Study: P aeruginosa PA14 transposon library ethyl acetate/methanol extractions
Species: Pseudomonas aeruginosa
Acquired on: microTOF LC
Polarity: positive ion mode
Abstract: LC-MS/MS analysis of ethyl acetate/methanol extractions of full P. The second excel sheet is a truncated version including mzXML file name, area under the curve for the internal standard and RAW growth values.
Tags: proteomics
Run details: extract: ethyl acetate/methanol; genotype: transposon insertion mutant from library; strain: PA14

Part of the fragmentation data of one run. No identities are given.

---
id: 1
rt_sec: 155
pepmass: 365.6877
data:
  - [70.0670, 14]
  - [120.0838, 20]
  - [129.1011, 20]
  - [130.0880, 18]
  - [167.0831, 98]
  - [217.1353, 22]
  - [226.1559, 12]
  - [227.1398, 11]
  - [244.1656, 100]
  - [245.1594, 25]

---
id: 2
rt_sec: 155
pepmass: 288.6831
data:
  - [86.0963, 11]
  - [95.0618, 16]
  - [110.0732, 100]
  - [111.0742, 7]
  - [116.0726, 14]
  - [117.0778, 6]
  - [178.1334, 69]
  - [190.1285, 9]
  - [223.1577, 55]
  - [251.1515, 30]

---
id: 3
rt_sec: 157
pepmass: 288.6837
data:
  - [70.0662, 19]
  - [95.0607, 12]
  - [110.0721, 100]
  - [178.1359, 59]
  - [179.1388, 10]
  - [206.1293, 14]
  - [223.1579, 58]
  - [224.1605, 16]
  - [251.1555, 17]
  - [285.1672, 7]

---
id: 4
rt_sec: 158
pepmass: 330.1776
data:
  - [98.0601, 33]
  - [102.0578, 25]
  - [141.1041, 38]
  - [169.0992, 85]
  - [183.1139, 48]
  - [199.1080, 29]
  - [217.1362, 58]
  - [245.1315, 37]
  - [270.1574, 35]
  - [298.1523, 100]

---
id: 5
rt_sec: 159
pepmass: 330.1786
data:
  - [70.0656, 35]
  - [102.0574, 27]
  - [141.1055, 35]
  - [169.0978, 100]
  - [199.1109, 25]
  - [217.1371, 28]
  - [227.1072, 24]
  - [245.1253, 22]
  - [270.1617, 30]
  - [298.1587, 40]

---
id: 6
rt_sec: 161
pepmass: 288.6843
data:
  - [70.0644, 10]
  - [83.0607, 6]
  - [110.0725, 100]
  - [111.0754, 6]
  - [116.0715, 20]
  - [178.1358, 58]
  - [179.1397, 10]
  - [223.1568, 75]
  - [224.1628, 9]
  - [251.1526, 21]

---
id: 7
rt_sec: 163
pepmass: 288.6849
data:
  - [70.0655, 18]
  - [86.0994, 9]
  - [95.0605, 13]
  - [110.0733, 100]
  - [116.0720, 19]
  - [178.1353, 71]
  - [179.1426, 7]
  - [206.1321, 12]
  - [223.1558, 57]
  - [251.1519, 20]

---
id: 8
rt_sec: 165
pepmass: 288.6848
data:
  - [70.0670, 13]
  - [93.0436, 13]
  - [95.0604, 16]
  - [110.0723, 100]
  - [116.0688, 17]
  - [178.1354, 57]
  - [206.1279, 12]
  - [223.1543, 80]
  - [224.1622, 16]
  - [251.1535, 16]

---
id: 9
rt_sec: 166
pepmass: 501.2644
data:
  - [70.0665, 12]
  - [155.0841, 49]
  - [183.1489, 23]
  - [213.0880, 23]
  - [217.1363, 29]
  - [230.1144, 100]
  - [245.1297, 16]
  - [252.1355, 18]
  - [261.1230, 20]
  - [337.2227, 34]

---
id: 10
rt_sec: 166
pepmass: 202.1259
data:
  - [115.0490, 9]
  - [121.0532, 10]
  - [131.0491, 7]
  - [158.0662, 13]
  - [159.0654, 61]
  - [160.0736, 26]
  - [168.0896, 9]
  - [172.0760, 10]
  - [200.1108, 17]
  - [202.1242, 100]

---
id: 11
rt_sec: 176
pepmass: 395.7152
data:
  - [120.0816, 20]
  - [136.0752, 33]
  - [217.1325, 100]
  - [229.1548, 28]
  - [233.1301, 46]
  - [234.1309, 22]
  - [245.1294, 32]
  - [261.1288, 49]
  - [302.1537, 21]
  - [318.1470, 18]

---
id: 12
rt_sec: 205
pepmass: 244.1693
data:
  - [130.0653, 13]
  - [158.0575, 14]
  - [159.0672, 71]
  - [160.0762, 11]
  - [172.0750, 42]
  - [173.0802, 18]
  - [184.0761, 30]
  - [185.0847, 11]
  - [242.1564, 12]
  - [244.1709, 100]

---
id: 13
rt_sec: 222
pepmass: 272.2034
data:
  - [159.0661, 13]
  - [160.0674, 7]
  - [168.0800, 4]
  - [172.0749, 10]
  - [173.0820, 6]
  - [184.0716, 21]
  - [185.0808, 10]
  - [186.0867, 14]
  - [270.1807, 23]
  - [272.2008, 100]

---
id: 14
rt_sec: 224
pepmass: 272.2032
data:
  - [159.0670, 18]
  - [160.0711, 4]
  - [168.0787, 5]
  - [172.0762, 28]
  - [173.0748, 8]
  - [184.0757, 17]
  - [185.0812, 10]
  - [190.0572, 4]
  - [270.1849, 36]
  - [272.2010, 100]

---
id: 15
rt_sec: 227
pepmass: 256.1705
data:
  - [159.0691, 45]
  - [172.0715, 47]
  - [175.0678, 32]
  - [176.0720, 38]
  - [183.0683, 40]
  - [184.0754, 100]
  - [185.0877, 31]
  - [186.0620, 38]
  - [198.0938, 99]
  - [212.1029, 43]

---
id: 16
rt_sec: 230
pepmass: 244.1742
data:
  - [159.0696, 66]
  - [160.0733, 7]
  - [172.0774, 20]
  - [173.0827, 3]
  - [244.1733, 100]

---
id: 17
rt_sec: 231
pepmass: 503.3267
data:
  - [153.1365, 7]
  - [244.1694, 100]
  - [245.1753, 14]
  - [260.1632, 42]
  - [261.1769, 9]
  - [294.1217, 7]
  - [298.0485, 7]
  - [379.8379, 7]
  - [409.1583, 8]
  - [480.1807, 9]

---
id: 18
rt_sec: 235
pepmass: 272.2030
data:
  - [158.0663, 5]
  - [159.0684, 44]
  - [160.0779, 6]
  - [169.0873, 5]
  - [172.0747, 22]
  - [184.0772, 36]
  - [185.0846, 13]
  - [186.0862, 7]
  - [270.1865, 41]
  - [272.2014, 100]

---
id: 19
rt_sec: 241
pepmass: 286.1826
data:
  - [159.0634, 18]
  - [162.0578, 23]
  - [172.0769, 36]
  - [175.0595, 36]
  - [184.0748, 21]
  - [186.0544, 37]
  - [188.0708, 34]
  - [198.0935, 34]
  - [270.1870, 29]
  - [286.1793, 100]

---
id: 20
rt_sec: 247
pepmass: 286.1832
data:
  - [159.0691, 58]
  - [172.0750, 58]
  - [175.0645, 59]
  - [184.0750, 56]
  - [186.0623, 23]
  - [188.0700, 60]
  - [198.0930, 52]
  - [199.1005, 20]
  - [284.2025, 35]
  - [286.1848, 100]

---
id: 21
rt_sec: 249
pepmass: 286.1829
data:
  - [146.0576, 38]
  - [159.0673, 100]
  - [162.0540, 16]
  - [172.0778, 56]
  - [175.0681, 57]
  - [184.0765, 76]
  - [186.0817, 42]
  - [198.0917, 48]
  - [284.1976, 25]
  - [286.1806, 99]

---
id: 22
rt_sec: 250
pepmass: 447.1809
data:
  - [125.9434, 8]
  - [157.0660, 5]
  - [157.9220, 6]
  - [173.0641, 4]
  - [183.9731, 5]
  - [196.9830, 5]
  - [333.0238, 5]
  - [335.0594, 5]
  - [409.1685, 5]
  - [447.1805, 100]

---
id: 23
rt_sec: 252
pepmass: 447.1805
data:
  - [124.0805, 8]
  - [125.9406, 22]
  - [183.9941, 7]
  - [196.9828, 12]
  - [212.9784, 8]
  - [291.9932, 8]
  - [331.1764, 8]
  - [335.0506, 9]
  - [444.3066, 7]
  - [447.1822, 100]

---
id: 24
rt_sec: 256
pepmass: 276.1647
data:
  - [146.0609, 12]
  - [147.0715, 7]
  - [159.0685, 10]
  - [160.0731, 5]
  - [162.0501, 6]
  - [175.0647, 41]
  - [200.0773, 6]
  - [202.0885, 9]
  - [273.2064, 23]
  - [274.1868, 100]

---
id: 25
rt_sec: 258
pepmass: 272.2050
data:
  - [159.0695, 49]
  - [160.0732, 5]
  - [168.0812, 3]
  - [172.0767, 20]
  - [173.0821, 5]
  - [184.0775, 32]
  - [185.0834, 18]
  - [186.0906, 7]
  - [270.1875, 34]
  - [272.2037, 100]

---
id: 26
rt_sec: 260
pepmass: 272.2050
data:
  - [159.0689, 63]
  - [160.0730, 8]
  - [172.0771, 23]
  - [173.0827, 6]
  - [184.0772, 34]
  - [185.0829, 14]
  - [186.0910, 7]
  - [198.0914, 4]
  - [270.1869, 45]
  - [272.2033, 100]

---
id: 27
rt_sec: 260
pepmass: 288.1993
data:
  - [159.0685, 38]
  - [162.0575, 14]
  - [172.0756, 19]
  - [175.0655, 13]
  - [184.0751, 12]
  - [185.0847, 7]
  - [186.0849, 18]
  - [198.0919, 12]
  - [286.1809, 27]
  - [288.1989, 100]

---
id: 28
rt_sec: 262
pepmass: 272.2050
data:
  - [159.0697, 45]
  - [160.0729, 6]
  - [168.0818, 3]
  - [172.0774, 22]
  - [175.0624, 4]
  - [184.0778, 32]
  - [185.0834, 16]
  - [186.0894, 10]
  - [270.1877, 31]
  - [272.2026, 100]

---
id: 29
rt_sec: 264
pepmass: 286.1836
data:
  - [159.0688, 60]
  - [162.0545, 15]
  - [172.0774, 31]
  - [175.0640, 21]
  - [183.0692, 19]
  - [184.0753, 56]
  - [185.0823, 15]
  - [198.0908, 51]
  - [284.2009, 17]
  - [286.1821, 100]

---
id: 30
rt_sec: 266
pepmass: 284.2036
data:
  - [159.0685, 85]
  - [160.0739, 27]
  - [162.0559, 15]
  - [172.0741, 30]
  - [184.0764, 26]
  - [186.0608, 55]
  - [188.0738, 20]
  - [198.0946, 42]
  - [199.0976, 15]
  - [284.2057, 100]

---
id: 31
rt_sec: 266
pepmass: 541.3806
data:
  - [270.1865, 93]
  - [271.1898, 18]
  - [272.2013, 100]
  - [273.2039, 16]

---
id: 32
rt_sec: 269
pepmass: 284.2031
data:
  - [146.0574, 42]
  - [159.0689, 100]
  - [175.0598, 74]
  - [184.0741, 79]
  - [185.0849, 25]
  - [186.0582, 82]
  - [188.0755, 34]
  - [198.0960, 36]
  - [201.0835, 34]
  - [284.1994, 67]

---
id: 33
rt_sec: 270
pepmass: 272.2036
data:
  - [159.0679, 34]
  - [160.0713, 4]
  - [168.0812, 4]
  - [172.0765, 14]
  - [184.0758, 16]
  - [185.0838, 15]
  - [186.0859, 4]
  - [188.0714, 3]
  - [270.1858, 21]
  - [272.2016, 100]

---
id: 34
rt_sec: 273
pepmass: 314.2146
data:
  - [159.0702, 11]
  - [160.0743, 9]
  - [172.0734, 22]
  - [174.0555, 10]
  - [175.0631, 18]
  - [176.0712, 10]
  - [184.0758, 35]
  - [186.0911, 8]
  - [188.0772, 17]
  - [314.2124, 100]

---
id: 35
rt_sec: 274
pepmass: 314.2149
data:
  - [159.0693, 100]
  - [160.0775, 56]
  - [162.0587, 29]
  - [172.0781, 88]
  - [174.0600, 35]
  - [175.0616, 33]
  - [176.0686, 41]
  - [184.0744, 52]
  - [185.0716, 29]
  - [188.0699, 28]

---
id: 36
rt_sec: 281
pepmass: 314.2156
data:
  - [158.0612, 7]
  - [159.0698, 28]
  - [160.0762, 8]
  - [174.0506, 8]
  - [175.0660, 9]
  - [184.0761, 21]
  - [185.0807, 8]
  - [199.1000, 11]
  - [296.1953, 11]
  - [314.2151, 100]

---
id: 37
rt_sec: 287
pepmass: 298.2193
data:
  - [159.0674, 25]
  - [160.0763, 5]
  - [172.0760, 38]
  - [173.0857, 5]
  - [184.0744, 29]
  - [185.0860, 13]
  - [186.0882, 6]
  - [210.0838, 4]
  - [296.1962, 10]
  - [298.2188, 100]

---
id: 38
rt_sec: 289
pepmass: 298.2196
data:
  - [159.0696, 41]
  - [168.0842, 6]
  - [172.0744, 17]
  - [173.0831, 7]
  - [184.0748, 31]
  - [185.0853, 19]
  - [186.0849, 6]
  - [198.0866, 6]
  - [296.2018, 4]
  - [298.2170, 100]

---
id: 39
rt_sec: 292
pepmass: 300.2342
data:
  - [159.0682, 27]
  - [160.0687, 3]
  - [172.0770, 17]
  - [173.0827, 5]
  - [184.0766, 31]
  - [185.0839, 10]
  - [186.0905, 10]
  - [198.0966, 3]
  - [298.2181, 62]
  - [300.2336, 100]

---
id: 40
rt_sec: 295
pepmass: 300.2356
data:
  - [159.0687, 40]
  - [160.0711, 2]
  - [168.0847, 3]
  - [172.0780, 15]
  - [173.0817, 6]
  - [184.0770, 25]
  - [185.0832, 11]
  - [186.0889, 8]
  - [298.2189, 46]
  - [300.2342, 100]

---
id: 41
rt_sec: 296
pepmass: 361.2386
data:
  - [86.0959, 6]
  - [135.1226, 6]
  - [140.9867, 4]
  - [294.1863, 4]
  - [297.0579, 4]
  - [300.2194, 4]
  - [317.2199, 6]
  - [348.9124, 7]
  - [359.2655, 4]
  - [361.2340, 100]

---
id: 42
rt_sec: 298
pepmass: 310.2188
data:
  - [159.0678, 55]
  - [160.0744, 18]
  - [172.0770, 76]
  - [184.0737, 35]
  - [186.0922, 20]
  - [188.0707, 9]
  - [196.0727, 15]
  - [198.0959, 24]
  - [199.0997, 15]
  - [310.2184, 100]

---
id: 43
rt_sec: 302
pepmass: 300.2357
data:
  - [159.0688, 30]
  - [160.0765, 3]
  - [168.0835, 3]
  - [172.0775, 16]
  - [173.0810, 3]
  - [184.0763, 24]
  - [185.0842, 11]
  - [186.0909, 6]
  - [298.2197, 48]
  - [300.2352, 100]

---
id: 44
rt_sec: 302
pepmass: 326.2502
data:
  - [159.0682, 22]
  - [160.0737, 9]
  - [172.0744, 67]
  - [184.0760, 21]
  - [185.0856, 7]
  - [198.0906, 12]
  - [199.0970, 8]
  - [200.0996, 4]
  - [324.2325, 50]
  - [326.2484, 100]

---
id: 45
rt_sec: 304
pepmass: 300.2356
data:
  - [159.0702, 31]
  - [160.0730, 5]
  - [172.0770, 21]
  - [173.0788, 3]
  - [184.0770, 14]
  - [185.0868, 5]
  - [186.0927, 5]
  - [242.1477, 2]
  - [298.2176, 24]
  - [300.2329, 100]

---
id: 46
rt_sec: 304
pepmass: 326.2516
data:
  - [159.0692, 18]
  - [160.0731, 9]
  - [172.0753, 39]
  - [173.0826, 5]
  - [184.0749, 13]
  - [185.0839, 5]
  - [186.0898, 6]
  - [198.0912, 16]
  - [324.2341, 33]
  - [326.2488, 100]

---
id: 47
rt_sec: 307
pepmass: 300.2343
data:
  - [155.0747, 6]
  - [159.0687, 13]
  - [172.0741, 25]
  - [175.0594, 10]
  - [184.0745, 17]
  - [188.0675, 7]
  - [241.1569, 6]
  - [243.0712, 6]
  - [298.2183, 32]
  - [300.2303, 100]

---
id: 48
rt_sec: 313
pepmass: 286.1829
data:
  - [134.0579, 14]
  - [147.0684, 26]
  - [159.0613, 16]
  - [162.0498, 12]
  - [170.0498, 14]
  - [175.0649, 71]
  - [186.0564, 63]
  - [230.1299, 16]
  - [284.2031, 12]
  - [286.1844, 100]

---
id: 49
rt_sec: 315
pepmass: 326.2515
data:
  - [145.0499, 9]
  - [159.0732, 20]
  - [160.0783, 8]
  - [172.0759, 27]
  - [173.0850, 7]
  - [174.0922, 7]
  - [184.0744, 10]
  - [225.1096, 7]
  - [324.2344, 27]
  - [326.2484, 100]

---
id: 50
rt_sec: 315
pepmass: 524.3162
data:
  - [71.0499, 11]
  - [135.1153, 21]
  - [153.1282, 32]
  - [171.1370, 16]
  - [203.0406, 12]
  - [211.1318, 71]
  - [245.0292, 13]
  - [357.1865, 90]
  - [381.2624, 100]
  - [409.1676, 15]

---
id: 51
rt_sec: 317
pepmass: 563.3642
data:
  - [89.0666, 6]
  - [118.9999, 6]
  - [124.0804, 9]
  - [144.0766, 10]
  - [349.1749, 5]
  - [350.1881, 6]
  - [377.2079, 6]
  - [525.2907, 5]
  - [560.3509, 6]
  - [563.3576, 100]

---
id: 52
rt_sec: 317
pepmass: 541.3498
data:
  - [112.0466, 5]
  - [146.0883, 6]
  - [177.1298, 4]
  - [211.1219, 4]
  - [255.1235, 4]
  - [258.1564, 4]
  - [265.1577, 4]
  - [357.1892, 5]
  - [430.1647, 5]
  - [541.3463, 100]

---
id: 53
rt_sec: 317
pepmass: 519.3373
data:
  - [80.0548, 7]
  - [109.1041, 6]
  - [133.0854, 5]
  - [167.1364, 6]
  - [171.1322, 6]
  - [323.1057, 5]
  - [349.1987, 5]
  - [407.3776, 5]
  - [517.3732, 19]
  - [519.3357, 100]

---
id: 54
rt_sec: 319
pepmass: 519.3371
data:
  - [85.0230, 8]
  - [127.1453, 8]
  - [141.0551, 7]
  - [337.2363, 8]
  - [475.3035, 7]
  - [479.0844, 7]
  - [503.9481, 7]
  - [510.7395, 9]
  - [517.3588, 12]
  - [519.3346, 100]

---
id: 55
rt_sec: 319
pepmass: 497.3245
data:
  - [102.0704, 10]
  - [134.0801, 9]
  - [275.2057, 8]
  - [289.1681, 9]
  - [296.3557, 7]
  - [311.1192, 6]
  - [360.9581, 9]
  - [488.3723, 8]
  - [494.3210, 19]
  - [497.3261, 100]

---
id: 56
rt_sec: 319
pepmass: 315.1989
data:
  - [146.0604, 41]
  - [175.0675, 100]
  - [176.0538, 31]
  - [188.0735, 51]
  - [189.0745, 46]
  - [201.0746, 28]
  - [271.2019, 29]
  - [296.3296, 31]
  - [312.2395, 56]
  - [313.2440, 56]

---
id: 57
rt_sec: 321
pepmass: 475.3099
data:
  - [133.1074, 7]
  - [138.0654, 9]
  - [177.1082, 11]
  - [199.1717, 6]
  - [259.0994, 8]
  - [283.1830, 9]
  - [307.1105, 9]
  - [363.1617, 12]
  - [472.7493, 10]
  - [475.3055, 100]

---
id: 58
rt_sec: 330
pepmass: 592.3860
data:
  - [107.0764, 32]
  - [260.1477, 51]
  - [287.0154, 34]
  - [309.2034, 35]
  - [331.1605, 40]
  - [350.7257, 49]
  - [390.9627, 31]
  - [407.2000, 56]
  - [531.3870, 38]
  - [589.3934, 100]

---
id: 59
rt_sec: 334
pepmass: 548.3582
data:
  - [89.0637, 9]
  - [153.1286, 10]
  - [172.1011, 9]
  - [177.1071, 9]
  - [250.1794, 10]
  - [263.1171, 8]
  - [357.1777, 8]
  - [545.3640, 12]
  - [546.3593, 10]
  - [548.3560, 100]

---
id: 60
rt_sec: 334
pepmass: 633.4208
data:
  - [292.8330, 70]
  - [331.0840, 100]
  - [379.1731, 100]
  - [451.2134, 96]
  - [540.2548, 85]
  - [575.4116, 85]
  - [576.4323, 56]
